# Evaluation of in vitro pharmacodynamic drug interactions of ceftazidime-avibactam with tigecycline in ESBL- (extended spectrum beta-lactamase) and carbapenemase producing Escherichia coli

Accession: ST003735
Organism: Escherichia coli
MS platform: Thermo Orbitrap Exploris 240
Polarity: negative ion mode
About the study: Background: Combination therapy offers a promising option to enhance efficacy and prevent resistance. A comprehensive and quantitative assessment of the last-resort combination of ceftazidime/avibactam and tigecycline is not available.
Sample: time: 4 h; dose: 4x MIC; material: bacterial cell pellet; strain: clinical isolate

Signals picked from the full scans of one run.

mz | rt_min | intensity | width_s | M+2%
107.0365 | 2.60 | 3.8e5 | 2 | -
91.0303 | 2.60 | 3.7e5 | 2 | -
145.0523 | 2.60 | 3.1e5 | 2 | -
132.0569 | 2.60 | 2.8e5 | 2 | -
124.0518 | 2.60 | 2.6e5 | 2 | -
130.0413 | 2.60 | 2.1e5 | 2 | -
92.0256 | 2.60 | 1.9e5 | 2 | -
157.0524 | 2.60 | 1.8e5 | 2 | -
120.0570 | 2.60 | 1.7e5 | 2 | -
131.0366 | 2.60 | 1.7e5 | 2 | -
118.0413 | 2.60 | 1.7e5 | 2 | -
133.0522 | 2.60 | 1.6e5 | 2 | -
123.0566 | 2.60 | 1.4e5 | 2 | -
148.0519 | 2.60 | 1.3e5 | 2 | -
65.9986 | 2.60 | 1.3e5 | 2 | -
82.0300 | 2.60 | 1.3e5 | 2 | -
171.0681 | 2.60 | 1.3e5 | 4 | -
163.0629 | 2.60 | 1.2e5 | 2 | -
159.0681 | 2.60 | 1.2e5 | 2 | -
186.0788 | 2.60 | 1.1e5 | 3 | -
134.0362 | 2.60 | 1.1e5 | 2 | -
136.0518 | 2.60 | 1.1e5 | 2 | -
122.0362 | 2.60 | 9.9e4 | 2 | -
147.0679 | 2.60 | 9.6e4 | 2 | -
110.0362 | 2.60 | 9.6e4 | 2 | -
198.0788 | 2.60 | 9.0e4 | 4 | -
150.0675 | 2.60 | 9.0e4 | 2 | -
134.0726 | 2.60 | 8.4e4 | 2 | -
121.0522 | 2.60 | 8.3e4 | 2 | -
105.0460 | 2.60 | 8.1e4 | 4 | -
116.0257 | 2.60 | 8.0e4 | 3 | -
167.8370 | 2.62 | 6.3e5 | 6 | -
170.8335 | 2.62 | 1.6e5 | 18 | -
172.8303 | 2.62 | 8.3e4 | 17 | -
61.0182 | 2.63 | 2.1e6 | 3 | -
94.9952 | 2.63 | 1.9e5 | 6 | -
171.8321 | 2.64 | 2.5e5 | 14 | -
263.1405 | 2.64 | 8.1e4 | 9 | -
73.0296 | 2.65 | 1.1e6 | 16 | -
61.0182 | 2.67 | 2.2e6 | 8 | -
141.0171 | 2.67 | 1.0e6 | 40 | -
185.0821 | 2.67 | 8.5e4 | 19 | -
171.0680 | 2.69 | 2.2e5 | 4 | -
186.0788 | 2.69 | 1.2e5 | 6 | -
159.0680 | 2.69 | 1.1e5 | 4 | -
157.0524 | 2.69 | 1.0e5 | 6 | -
106.0412 | 2.72 | 1.8e6 | 4 | -
107.0365 | 2.72 | 1.6e5 | 4 | -
145.0522 | 2.72 | 1.1e5 | 4 | -
340.1883 | 2.74 | 2.0e6 | 11 | -
376.1653 | 2.74 | 1.2e6 | 11 | 29
132.8680 | 2.76 | 8.6e5 | 19 | -
303.0837 | 2.76 | 1.1e5 | 7 | -
121.0297 | 2.77 | 1.5e6 | 11 | -
403.1843 | 2.77 | 1.4e6 | 11 | 4
379.1016 | 2.79 | 3.7e5 | 6 | -
309.0259 | 2.79 | 1.9e5 | 8 | 9
217.0345 | 2.79 | 1.2e5 | 11 | -
136.0285 | 2.80 | 1.2e5 | 9 | -
130.0413 | 2.80 | 9.2e4 | 6 | -
136.8634 | 2.81 | 2.1e5 | 21 | -
293.0520 | 2.82 | 2.9e5 | 8 | -
115.0039 | 2.82 | 1.7e5 | 14 | -
171.0082 | 2.82 | 1.3e5 | 12 | -
132.0569 | 2.82 | 1.2e5 | 5 | -
109.0409 | 2.83 | 2.4e5 | 7 | -
107.0365 | 2.83 | 1.7e5 | 5 | -
145.0523 | 2.83 | 1.2e5 | 4 | -
133.0522 | 2.83 | 9.8e4 | 5 | -
118.0413 | 2.83 | 8.9e4 | 6 | -
73.0296 | 2.84 | 9.9e5 | 21 | -
220.0090 | 2.84 | 1.5e5 | 11 | -
350.1858 | 2.85 | 8.0e4 | 8 | -
61.0182 | 2.86 | 2.2e6 | 7 | -
377.2048 | 2.86 | 1.2e5 | 9 | -
314.2089 | 2.87 | 2.6e5 | 9 | -
110.9759 | 2.90 | 7.3e5 | 6 | -
194.9061 | 2.92 | 2.0e5 | 67 | -
105.0380 | 2.92 | 1.6e5 | 9 | -
157.0507 | 2.93 | 1.1e5 | 16 | -
168.8365 | 2.94 | 1.4e5 | 17 | -
232.9249 | 2.95 | 1.1e5 | 19 | -
61.0182 | 3.00 | 2.0e6 | 4 | -
172.0981 | 3.00 | 2.5e5 | 9 | -
170.8335 | 3.01 | 2.1e5 | 15 | -
180.9238 | 3.01 | 1.4e5 | 44 | -
173.8293 | 3.02 | 8.5e4 | 44 | -
229.1559 | 3.03 | 1.2e6 | 9 | -
141.0171 | 3.03 | 1.1e6 | 9 | -
167.8369 | 3.03 | 5.9e5 | 11 | -
172.8302 | 3.03 | 1.1e5 | 17 | -
149.0280 | 3.04 | 2.2e5 | 40 | -
109.0409 | 3.06 | 3.0e5 | 3 | -
124.0518 | 3.06 | 2.1e5 | 3 | -
107.0364 | 3.06 | 2.0e5 | 3 | -
145.0522 | 3.06 | 1.7e5 | 3 | -
107.0445 | 3.06 | 1.6e5 | 3 | -
132.0569 | 3.06 | 1.4e5 | 3 | -
171.0680 | 3.06 | 1.2e5 | 3 | -
133.0522 | 3.06 | 1.1e5 | 3 | -
